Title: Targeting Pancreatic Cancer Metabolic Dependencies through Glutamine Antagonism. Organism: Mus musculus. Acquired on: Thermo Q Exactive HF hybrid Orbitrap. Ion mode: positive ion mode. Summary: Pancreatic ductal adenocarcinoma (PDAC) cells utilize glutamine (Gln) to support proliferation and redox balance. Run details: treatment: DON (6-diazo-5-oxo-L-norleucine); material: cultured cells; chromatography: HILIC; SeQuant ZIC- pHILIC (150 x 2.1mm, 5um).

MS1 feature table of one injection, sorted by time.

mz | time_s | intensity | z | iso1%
77.9834 | 653 | 1.1e5 | - | -
78.0135 | 653 | 1.0e5 | - | -
104.1262 | 653 | 6.7e4 | - | -
87.2458 | 653 | 6.7e4 | - | -
105.1042 | 653 | 6.0e4 | - | -
78.0222 | 655 | 2.4e5 | - | -
405.2078 | 655 | 2.1e5 | - | -
78.0110 | 655 | 2.1e5 | - | -
121.8984 | 655 | 2.1e5 | - | -
121.8417 | 655 | 1.9e5 | - | -
258.0252 | 655 | 1.7e5 | - | -
78.0205 | 655 | 1.5e5 | - | -
121.8909 | 655 | 1.5e5 | - | -
77.9735 | 655 | 1.4e5 | - | -
121.8710 | 655 | 1.4e5 | - | -
78.0283 | 655 | 1.4e5 | - | -
78.0044 | 655 | 1.3e5 | - | -
257.4273 | 655 | 1.2e5 | - | -
121.8686 | 655 | 1.2e5 | - | -
78.0212 | 655 | 1.2e5 | - | -
78.0115 | 655 | 1.0e5 | - | -
121.9161 | 655 | 1.0e5 | - | -
86.0959 | 655 | 9.5e4 | - | -
78.0333 | 655 | 8.4e4 | - | -
121.8528 | 655 | 8.1e4 | - | -
78.0410 | 655 | 7.0e4 | - | -
94.2862 | 655 | 6.5e4 | - | -
78.0157 | 657 | 2.4e5 | - | -
132.0173 | 657 | 2.3e5 | - | -
77.9925 | 657 | 2.3e5 | - | -
121.8815 | 657 | 2.2e5 | - | -
121.9315 | 657 | 2.1e5 | - | -
121.8587 | 657 | 2.1e5 | - | -
121.8923 | 657 | 1.8e5 | - | -
78.0101 | 657 | 1.7e5 | - | -
121.9031 | 657 | 1.6e5 | - | -
627.1535 | 657 | 1.5e5 | - | -
78.0149 | 657 | 1.4e5 | - | -
77.9988 | 657 | 1.4e5 | - | -
78.0268 | 657 | 1.4e5 | - | -
487.3735 | 657 | 1.4e5 | - | -
77.9822 | 657 | 1.1e5 | - | -
93.7429 | 657 | 1.1e5 | - | -
121.9140 | 657 | 1.1e5 | - | -
77.9620 | 657 | 8.2e4 | - | -
77.9891 | 657 | 6.9e4 | - | -
78.0312 | 658 | 2.5e5 | - | -
121.8964 | 658 | 2.0e5 | - | -
121.9008 | 658 | 1.7e5 | - | -
131.6138 | 658 | 1.4e5 | - | -
115.0504 | 658 | 1.4e5 | - | -
121.8602 | 658 | 1.2e5 | - | -
78.0237 | 658 | 1.1e5 | - | -
93.7418 | 658 | 1.1e5 | - | -
120.0416 | 658 | 1.1e5 | - | -
77.9814 | 658 | 1.1e5 | - | -
121.8725 | 658 | 1.0e5 | - | -
121.8373 | 658 | 9.1e4 | - | -
78.0255 | 658 | 8.3e4 | - | -
93.7859 | 658 | 6.3e4 | - | -
78.0242 | 660 | 2.2e5 | - | -
121.8429 | 660 | 1.9e5 | - | -
78.0130 | 660 | 1.9e5 | - | -
121.9195 | 660 | 1.6e5 | - | -
487.7286 | 660 | 1.3e5 | - | -
131.8264 | 660 | 1.1e5 | - | -
121.8673 | 660 | 1.0e5 | - | -
87.2453 | 660 | 9.3e4 | - | -
123.0553 | 661 | 2.3e5 | - | -
77.9975 | 661 | 2.1e5 | - | -
100.0559 | 661 | 1.6e5 | - | -
605.1712 | 661 | 1.3e5 | - | -
87.0558 | 661 | 1.1e5 | - | -
120.0892 | 661 | 8.7e4 | - | -
391.2827 | 661 | 7.5e4 | - | -
420.3303 | 661 | 5.4e4 | - | -
120.0948 | 661 | 5.4e4 | - | -
121.8840 | 663 | 1.5e5 | - | -
84.0449 | 663 | 1.4e5 | - | -
117.0822 | 663 | 1.3e5 | - | -
133.1075 | 663 | 1.2e5 | - | -
77.9726 | 663 | 8.1e4 | - | -
770.6020 | 663 | 5.9e4 | - | -
121.8887 | 664 | 2.4e5 | - | -
132.4076 | 664 | 2.1e5 | - | -
117.0760 | 664 | 2.0e5 | - | -
102.0715 | 664 | 1.8e5 | - | -
93.0451 | 664 | 1.4e5 | - | -
77.9863 | 664 | 1.0e5 | - | -
111.0555 | 664 | 6.6e4 | - | -
376.1743 | 665 | 1.6e5 | - | -
367.1632 | 665 | 8.2e4 | - | -
311.1227 | 665 | 7.9e4 | - | -
734.5668 | 665 | 7.3e4 | - | -
426.0458 | 666 | 2.5e5 | - | -
157.0739 | 666 | 1.0e5 | - | -
392.0325 | 666 | 9.5e4 | - | -
340.1528 | 666 | 8.8e4 | - | -
90.0397 | 666 | 7.8e4 | - | -
448.0280 | 666 | 7.6e4 | - | -
733.5545 | 666 | 5.7e4 | - | -
211.3651 | 666 | 5.2e4 | - | -
81.0454 | 668 | 7.4e4 | - | -
243.0428 | 668 | 7.2e4 | - | -
637.1338 | 668 | 3.8e4 | - | -
91.0528 | 669 | 6.3e4 | - | -
349.0658 | 669 | 5.6e4 | - | -
163.1327 | 669 | 5.4e4 | - | -
96.0641 | 669 | 4.8e4 | - | -
794.6244 | 669 | 4.7e4 | - | -
768.1198 | 670 | 9.3e4 | - | -
165.0504 | 670 | 7.4e4 | - | -
211.9828 | 670 | 4.6e4 | - | -
87.0527 | 670 | 3.9e4 | - | -
170.0576 | 671 | 1.8e5 | - | -
233.0626 | 671 | 8.3e4 | - | -
230.0953 | 671 | 7.3e4 | - | -
748.6173 | 671 | 7.3e4 | - | -
745.5909 | 671 | 6.0e4 | - | -
244.1902 | 671 | 3.6e4 | - | -
178.0586 | 674 | 1.0e5 | - | -
103.9557 | 674 | 8.7e4 | - | -
134.0188 | 674 | 4.6e4 | - | -
187.0698 | 675 | 1.4e5 | - | -
280.2627 | 675 | 3.3e4 | - | -
133.0607 | 676 | 7.0e4 | - | -
193.0945 | 676 | 5.0e4 | - | -
131.1623 | 676 | 4.9e4 | - | -
211.4246 | 676 | 4.4e4 | - | -
307.0250 | 676 | 3.2e4 | - | -
226.0794 | 678 | 5.7e4 | - | -
748.6104 | 679 | 5.4e4 | - | -
252.0480 | 679 | 3.7e4 | - | -
122.0271 | 680 | 1.6e5 | - | -
406.1302 | 680 | 1.2e5 | - | -
88.0762 | 680 | 1.1e5 | - | -
462.1558 | 680 | 9.0e4 | - | -
295.0328 | 680 | 7.6e4 | - | -
228.1956 | 680 | 7.5e4 | - | -
128.9537 | 680 | 4.2e4 | - | -
782.5652 | 680 | 4.2e4 | - | -
263.0729 | 680 | 4.0e4 | - | -
768.5859 | 680 | 3.7e4 | - | -
193.0949 | 680 | 3.7e4 | - | -
405.1980 | 680 | 3.7e4 | - | -
484.1375 | 680 | 3.5e4 | - | -
810.5960 | 680 | 3.5e4 | - | -
467.1353 | 682 | 1.0e5 | - | -
172.1159 | 682 | 8.8e4 | - | -
189.1234 | 682 | 8.3e4 | - | -
188.0376 | 682 | 5.6e4 | - | -
132.1046 | 682 | 4.7e4 | - | -
268.1033 | 682 | 4.5e4 | - | -
289.0247 | 682 | 4.4e4 | - | -
304.1609 | 682 | 4.3e4 | - | -
72.0815 | 683 | 1.3e5 | - | -
121.8877 | 683 | 1.1e5 | - | -
445.1630 | 683 | 5.1e4 | - | -
212.8282 | 683 | 3.8e4 | - | -
405.1423 | 683 | 3.2e4 | - | -
274.0911 | 683 | 3.2e4 | - | -
330.1384 | 684 | 6.7e4 | - | -
259.0917 | 684 | 4.0e4 | - | -
295.1015 | 684 | 3.6e4 | - | -
121.8888 | 686 | 1.1e5 | - | -
121.8667 | 686 | 9.9e4 | - | -
78.0088 | 686 | 8.9e4 | - | -
151.0478 | 686 | 8.5e4 | - | -
374.0354 | 686 | 6.4e4 | - | -
347.0489 | 686 | 5.3e4 | - | -
112.0231 | 686 | 4.3e4 | - | -
220.0815 | 686 | 4.0e4 | - | -
198.1235 | 686 | 3.5e4 | - | -
361.1705 | 686 | 3.4e4 | - | -
541.1589 | 687 | 1.9e5 | 1 | 17
352.0536 | 687 | 1.7e5 | - | -
121.8904 | 687 | 1.1e5 | - | -
121.9121 | 687 | 9.1e4 | - | -
78.0215 | 687 | 8.3e4 | - | -
92.0169 | 687 | 7.4e4 | - | -
191.0401 | 687 | 4.1e4 | - | -
130.0764 | 688 | 1.5e5 | - | -
121.8650 | 688 | 1.2e5 | - | -
88.0762 | 688 | 8.4e4 | - | -
296.1156 | 688 | 5.9e4 | - | -
659.1357 | 688 | 5.1e4 | - | -
112.0395 | 688 | 4.3e4 | - | -
77.9996 | 688 | 3.9e4 | - | -
228.2316 | 688 | 3.7e4 | - | -
78.0247 | 688 | 3.4e4 | - | -
145.9791 | 688 | 3.3e4 | - | -
162.0218 | 690 | 1.3e5 | - | -
78.0181 | 690 | 1.2e5 | - | -
307.9918 | 690 | 8.0e4 | - | -
348.0431 | 690 | 4.8e4 | - | -
121.8924 | 690 | 3.9e4 | - | -
771.6065 | 690 | 3.3e4 | - | -
121.8857 | 691 | 1.6e5 | - | -
121.9081 | 691 | 1.2e5 | - | -
77.9955 | 691 | 1.1e5 | - | -
